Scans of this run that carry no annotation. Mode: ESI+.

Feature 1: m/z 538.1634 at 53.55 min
521.1629 ... 100
505.1821 ... 38
283.0627 ... 12
281.0727 ... 8
520.2404 ... 5
282.0543 ... 5

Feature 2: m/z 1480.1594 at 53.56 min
719.6515 ... 100
718.6790 ... 92
761.6371 ... 69
760.6636 ... 61
745.6471 ... 43
744.6633 ... 35
734.6847 ... 23
735.6532 ... 19
720.6373 ... 19
762.5990 ... 16
775.6663 ... 14
944.6949 ... 11
774.6776 ... 11
733.7203 ... 10
732.6566 ... 9
746.6583 ... 9
1420.1799 ... 9
943.6993 ... 8

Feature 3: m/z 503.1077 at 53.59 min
149.0448 ... 100
299.0613 ... 60
344.9760 ... 47
281.0507 ... 45
167.0552 ... 27
415.0362 ... 20
221.0839 ... 19
359.0279 ... 18
326.9653 ... 11
341.0172 ... 8
239.0949 ... 8
147.0651 ... 4

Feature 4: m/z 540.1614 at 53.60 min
301.0588 ... 100
149.0447 ... 77
283.0479 ... 71
151.0415 ... 53
419.0323 ... 48
303.0559 ... 45
302.0594 ... 37
285.0454 ... 32
300.0622 ... 27
346.9737 ... 26
348.9714 ... 26
299.0611 ... 25
281.0512 ... 23
284.0489 ... 21
282.0514 ... 21
150.0435 ... 18
417.0337 ... 17
167.0550 ... 17

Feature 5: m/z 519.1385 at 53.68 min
299.0612 ... 100
149.0447 ... 85
281.0507 ... 76
344.9759 ... 49
167.0548 ... 17
221.0835 ... 14
225.0429 ... 11
359.0298 ... 11
326.9667 ... 9
283.0289 ... 8
223.0619 ... 6
239.0901 ... 5
501.7873 ... 5
363.9013 ... 4
500.7280 ... 4

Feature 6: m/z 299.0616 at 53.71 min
248.9794 ... 100
199.9300 ... 88
278.1666 ... 73
278.0327 ... 70

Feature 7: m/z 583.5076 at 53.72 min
491.4952 ... 100
537.6293 ... 53
271.3205 ... 29
131.1174 ... 25
524.3619 ... 22
287.1979 ... 21
323.2659 ... 20
555.6489 ... 19
285.2669 ... 19
425.7208 ... 19
363.3764 ... 17
291.3189 ... 17
217.2023 ... 13
346.2872 ... 13
263.2003 ... 12
343.2220 ... 12
399.3636 ... 12
497.6021 ... 11

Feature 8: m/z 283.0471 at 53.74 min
283.0480 ... 100
115.1416 ... 1

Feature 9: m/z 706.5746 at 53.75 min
266.2257 ... 100
183.9935 ... 90
583.5081 ... 9
268.2771 ... 7
420.3926 ... 5
663.6600 ... 4

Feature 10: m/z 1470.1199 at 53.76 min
184.0730 ... 100
185.0767 ... 16
1297.4614 ... 13
1268.8159 ... 5
1263.3916 ... 5

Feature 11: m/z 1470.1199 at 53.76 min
735.6724 ... 100
734.6613 ... 27
736.6903 ... 26
706.7021 ... 12
776.6935 ... 11
750.1742 ... 9
761.7666 ... 9
760.7316 ... 7
746.7325 ... 7
709.7231 ... 6
308.0177 ... 6
919.6494 ... 6
1411.0848 ... 6
498.3326 ... 5
748.5670 ... 5
918.6812 ... 5

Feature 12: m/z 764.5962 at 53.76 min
184.0732 ... 100
186.0775 ... 46
185.0768 ... 42
187.0810 ... 10
124.9998 ... 7

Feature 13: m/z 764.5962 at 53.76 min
184.0816 ... 100
185.9990 ... 94
185.0511 ... 89
705.6455 ... 31
187.0856 ... 26
667.6257 ... 9
742.7195 ... 7
666.7043 ... 7
747.0317 ... 5

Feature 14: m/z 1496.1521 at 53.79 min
761.6147 ... 100
735.6171 ... 85
760.6238 ... 84
734.6049 ... 83
762.5942 ... 20
775.6666 ... 19
774.6550 ... 14
736.6663 ... 13
749.6397 ... 13
1436.0887 ... 12
748.6001 ... 10
917.6533 ... 6
944.7196 ... 6
918.7125 ... 4
943.7163 ... 4

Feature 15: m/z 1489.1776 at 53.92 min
744.6769 ... 100
760.6735 ... 90
745.6726 ... 90
730.6106 ... 84
746.7028 ... 24
759.9823 ... 23
771.7460 ... 13
774.7097 ... 11
719.7057 ... 11
943.8314 ... 9
758.8042 ... 9
718.6774 ... 7
1431.3156 ... 7
928.7732 ... 6
927.7538 ... 6
913.7920 ... 5
770.8319 ... 5
830.9247 ... 4

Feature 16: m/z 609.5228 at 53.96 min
279.2385 ... 100
591.4661 ... 50
535.4119 ... 36
269.2807 ... 34
233.2339 ... 33
325.3175 ... 32
313.2453 ... 24
517.6820 ... 21
280.0929 ... 20
553.7883 ... 19
173.1194 ... 18
519.5119 ... 14
439.7961 ... 14
592.0975 ... 14
267.7002 ... 13
229.1706 ... 11
457.4312 ... 10
369.4343 ... 10

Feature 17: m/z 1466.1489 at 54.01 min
706.6884 ... 100
760.6685 ... 98
720.7761 ... 11
774.9040 ... 11
761.7311 ... 10
845.6187 ... 10
943.8761 ... 9
945.8573 ... 9
1407.3977 ... 8
704.8276 ... 4

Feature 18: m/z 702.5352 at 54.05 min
365.2525 ... 100
366.3510 ... 75
364.2481 ... 73
338.3716 ... 40
684.6596 ... 29
561.6871 ... 16
339.3282 ... 15
337.3370 ... 12
392.3402 ... 9
390.2446 ... 7
642.7196 ... 5
391.2856 ... 4

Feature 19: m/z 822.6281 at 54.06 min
639.4859 ... 100
763.5184 ... 33
184.0581 ... 26
822.6321 ... 11
640.6112 ... 10
566.5369 ... 4

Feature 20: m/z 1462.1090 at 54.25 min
718.6001 ... 100
744.5575 ... 97
770.5359 ... 19
732.7161 ... 16
1403.2605 ... 9
692.6267 ... 9
927.7650 ... 8
742.8441 ... 6
885.8418 ... 6
902.5842 ... 5
928.8030 ... 5
830.1245 ... 4
719.7527 ... 4
745.4719 ... 4
716.6171 ... 4

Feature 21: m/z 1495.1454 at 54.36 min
760.6097 ... 100
734.5875 ... 79
761.5782 ... 46
735.6663 ... 38
748.6073 ... 14
774.6835 ... 12
943.7245 ... 7
775.7092 ... 6
1436.1914 ... 6
749.6794 ... 6
733.6266 ... 6
707.6208 ... 6
787.5662 ... 5
917.6614 ... 5
788.7348 ... 5

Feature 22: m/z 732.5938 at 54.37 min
609.5861 ... 100
184.0410 ... 36
587.6941 ... 28
608.6392 ... 24
607.7021 ... 23
266.3205 ... 12
292.3557 ... 10
586.9128 ... 6

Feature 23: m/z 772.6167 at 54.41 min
184.0305 ... 100
185.0518 ... 24
729.7068 ... 13
186.1215 ... 9
631.4658 ... 8
649.6646 ... 7

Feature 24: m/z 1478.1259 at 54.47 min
718.6154 ... 100
760.6499 ... 77
692.5821 ... 19
774.6778 ... 18
786.6310 ... 17
732.7036 ... 12
943.7013 ... 11
1418.9900 ... 8
744.6439 ... 6
761.7159 ... 5
734.6202 ... 4

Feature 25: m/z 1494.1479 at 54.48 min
760.6244 ... 100
734.7163 ... 88
706.6309 ... 38
707.6207 ... 36
733.7017 ... 29
787.7577 ... 28
761.6537 ... 27
786.6592 ... 27
732.6704 ... 24
774.6798 ... 17
748.7603 ... 14
943.6851 ... 13
1435.1849 ... 10
801.8527 ... 10
800.8427 ... 6
708.7386 ... 6
969.8215 ... 5
788.7303 ... 5

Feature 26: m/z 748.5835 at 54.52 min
625.5726 ... 100
603.7816 ... 12
184.1253 ... 11
510.5350 ... 8
465.3575 ... 7
728.3809 ... 6

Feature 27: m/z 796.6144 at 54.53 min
184.0837 ... 100
185.0552 ... 36
613.5531 ... 14
655.7728 ... 13
186.0885 ... 13
646.3524 ... 10
737.9380 ... 9
653.5483 ... 8
505.2075 ... 7
618.5159 ... 5

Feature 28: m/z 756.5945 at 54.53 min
633.6809 ... 100
697.5839 ... 92
632.6868 ... 70
631.5698 ... 41
611.6502 ... 34
698.6123 ... 33
727.6963 ... 26
184.0059 ... 24
500.6010 ... 20
506.4097 ... 15
713.4001 ... 10
636.9913 ... 9

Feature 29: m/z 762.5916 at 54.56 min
184.0731 ... 100
185.0768 ... 24
186.0775 ... 10

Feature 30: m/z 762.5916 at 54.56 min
184.0336 ... 100
185.0339 ... 27
186.0566 ... 10
378.3621 ... 10

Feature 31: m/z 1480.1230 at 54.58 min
719.6583 ... 100
718.6422 ... 91
761.6813 ... 80
760.6806 ... 72
720.6374 ... 26
693.7209 ... 24
762.6781 ... 23
692.6537 ... 23
787.7057 ... 18
733.7189 ... 17
775.7214 ... 16
786.6947 ... 16
732.7316 ... 14
944.8213 ... 14
774.6643 ... 11
745.7567 ... 9
734.6774 ... 8
744.7292 ... 8

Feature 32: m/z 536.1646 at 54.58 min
299.0613 ... 100
281.0508 ... 74
149.0447 ... 65
344.9763 ... 33
415.0363 ... 31
167.0552 ... 17
359.0280 ... 14
221.0840 ... 14
223.0635 ... 9
341.0176 ... 8
225.0426 ... 7
326.9652 ... 7
239.0947 ... 6

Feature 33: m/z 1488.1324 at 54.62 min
744.7974 ... 100
733.4338 ... 32
770.6429 ... 28
718.4680 ... 24
782.5591 ... 22
927.7876 ... 10
703.7650 ... 9
784.8437 ... 9
719.8895 ... 9
577.5188 ... 8
911.1263 ... 8
856.1121 ... 6
1428.8848 ... 5
1199.0231 ... 4

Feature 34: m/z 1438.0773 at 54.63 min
184.0730 ... 100
1298.1536 ... 14
578.5195 ... 14
577.5154 ... 13
185.0767 ... 7
1262.9026 ... 6
579.5306 ... 6
1366.1012 ... 4
326.9411 ... 4

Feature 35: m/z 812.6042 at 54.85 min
184.0731 ... 100
185.0767 ... 21
207.9979 ... 10
186.0773 ... 9
124.9998 ... 6

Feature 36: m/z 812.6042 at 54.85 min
632.6799 ... 100
650.7980 ... 46
631.8920 ... 39
184.1015 ... 14
633.3533 ... 12
650.0073 ... 12
630.6345 ... 10
634.8928 ... 8
648.7982 ... 5

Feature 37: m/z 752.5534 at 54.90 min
734.6490 ... 100
628.6030 ... 73
693.5737 ... 65
466.6556 ... 37
611.6102 ... 31
627.5831 ... 29
656.1755 ... 27
694.8651 ... 24
609.4767 ... 18
707.8394 ... 17
626.7282 ... 16
464.5617 ... 14
655.1927 ... 14
184.0985 ... 11

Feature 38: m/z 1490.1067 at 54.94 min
604.6080 ... 100
745.6649 ... 73
603.5981 ... 67
744.6230 ... 50
605.6377 ... 47
746.5944 ... 44

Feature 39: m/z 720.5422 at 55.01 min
379.1889 ... 100
280.1052 ... 99
184.0211 ... 83
304.2439 ... 80
327.1050 ... 47
507.5240 ... 23

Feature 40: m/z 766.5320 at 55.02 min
723.5209 ... 100
625.6625 ... 46
668.5569 ... 31
707.6361 ... 24
603.5583 ... 8
184.0132 ... 6
747.7106 ... 6
446.1738 ... 5
484.3000 ... 4

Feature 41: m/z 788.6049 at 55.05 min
184.0271 ... 100
185.0386 ... 28
186.0051 ... 12

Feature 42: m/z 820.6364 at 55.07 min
184.0150 ... 100
184.9151 ... 13
640.7489 ... 11
803.0483 ... 9
722.5082 ... 8

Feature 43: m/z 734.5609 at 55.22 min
184.0077 ... 100
185.0830 ... 10
292.2144 ... 9

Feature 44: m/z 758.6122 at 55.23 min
184.0402 ... 100
292.2815 ... 45
701.5615 ... 11
605.0425 ... 7
502.4893 ... 6
660.6168 ... 5

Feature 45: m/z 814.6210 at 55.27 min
184.1181 ... 100
185.1336 ... 23
755.7554 ... 11
772.2230 ... 8
186.0995 ... 6
756.6068 ... 6
508.5501 ... 5
452.3901 ... 4

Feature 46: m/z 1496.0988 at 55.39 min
734.6722 ... 100
760.7113 ... 89
735.6572 ... 89
761.6541 ... 73
762.7145 ... 37
733.7256 ... 36
748.3334 ... 19
749.7028 ... 19
775.7233 ... 18
707.6450 ... 17
774.6470 ... 15
736.7755 ... 15
788.7328 ... 12
763.8051 ... 11
732.7555 ... 10
1436.1051 ... 10
944.7574 ... 9
776.7645 ... 7

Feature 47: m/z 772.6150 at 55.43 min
184.0009 ... 100
185.1015 ... 24
631.6627 ... 14
186.0947 ... 7
729.4703 ... 5
603.5328 ... 4

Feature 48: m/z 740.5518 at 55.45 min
681.4810 ... 100
164.0080 ... 36
535.5081 ... 31
362.2768 ... 30
740.5552 ... 28
184.0729 ... 26
599.4995 ... 25
146.9817 ... 22
363.2790 ... 21
557.4894 ... 19
577.5198 ... 18
361.2718 ... 15
697.4744 ... 14
120.9660 ... 10
379.2786 ... 9
378.2761 ... 6
204.1830 ... 5
203.1786 ... 4

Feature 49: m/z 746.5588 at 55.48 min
184.0729 ... 100
605.5402 ... 18
185.0765 ... 13

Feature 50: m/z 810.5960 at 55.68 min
751.6626 ... 100
184.1107 ... 19
627.5797 ... 18
631.0123 ... 15
750.5527 ... 10
626.9015 ... 5
442.4614 ... 5

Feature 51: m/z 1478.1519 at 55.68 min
760.6185 ... 100
718.6256 ... 92
732.6104 ... 21
758.6464 ... 20
759.6146 ... 18
774.7113 ... 16
733.6355 ... 12
719.5754 ... 11
744.7748 ... 10
943.6992 ... 9
745.7830 ... 6
901.6219 ... 6
1419.2632 ... 6
734.7004 ... 4

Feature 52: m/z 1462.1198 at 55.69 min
744.6586 ... 100
718.6230 ... 88
732.6476 ... 14
758.7198 ... 13
901.7158 ... 8
1403.3063 ... 7
927.7328 ... 6

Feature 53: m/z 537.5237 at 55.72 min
282.2788 ... 100
299.3054 ... 25
281.2951 ... 19

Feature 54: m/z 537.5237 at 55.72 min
281.2356 ... 100
225.1982 ... 51
263.2774 ... 29
238.7914 ... 13
127.1462 ... 10
193.1254 ... 7
137.0624 ... 7
299.3464 ... 6
221.2155 ... 4

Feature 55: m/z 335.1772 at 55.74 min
279.1386 ... 100
243.1992 ... 69
271.2390 ... 41
223.1398 ... 24
277.2557 ... 12
213.2187 ... 9
283.2303 ... 9
197.0315 ... 8
281.0684 ... 8
204.9804 ... 5
279.9828 ... 4

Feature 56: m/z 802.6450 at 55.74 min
184.0173 ... 100
185.0490 ... 12
743.4717 ... 12
606.2117 ... 10
704.5668 ... 6
563.2463 ... 6
784.7499 ... 5
683.4227 ... 4

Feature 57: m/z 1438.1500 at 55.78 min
718.6140 ... 100
719.6150 ... 93
720.6287 ... 52
732.6407 ... 16
733.6700 ... 14
901.6771 ... 10
902.7146 ... 9
734.7542 ... 6
1378.1328 ... 4

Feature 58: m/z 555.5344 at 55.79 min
537.6181 ... 100
499.3864 ... 16
478.4985 ... 16

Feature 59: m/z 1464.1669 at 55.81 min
744.6600 ... 100
745.6613 ... 71
719.6775 ... 67
720.6512 ... 67
718.6652 ... 56
758.6483 ... 16
746.7031 ... 15
759.7774 ... 10
927.7626 ... 9
733.6802 ... 9
734.7284 ... 8
732.6587 ... 7
928.8204 ... 7
902.7776 ... 6
1405.2361 ... 6
901.7258 ... 4
1404.1586 ... 4
903.7954 ... 4

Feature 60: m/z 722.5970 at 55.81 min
184.0731 ... 100
185.0768 ... 24
186.0775 ... 11

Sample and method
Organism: Homo sapiens
Instrument: LTQ Orbitrap Velos
Extract: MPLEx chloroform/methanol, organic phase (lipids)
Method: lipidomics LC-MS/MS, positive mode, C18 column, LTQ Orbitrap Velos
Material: cultured lung cells, lipid extract
Strain: Calu-3
Time: 12 h
Treatment: mock infection
Study: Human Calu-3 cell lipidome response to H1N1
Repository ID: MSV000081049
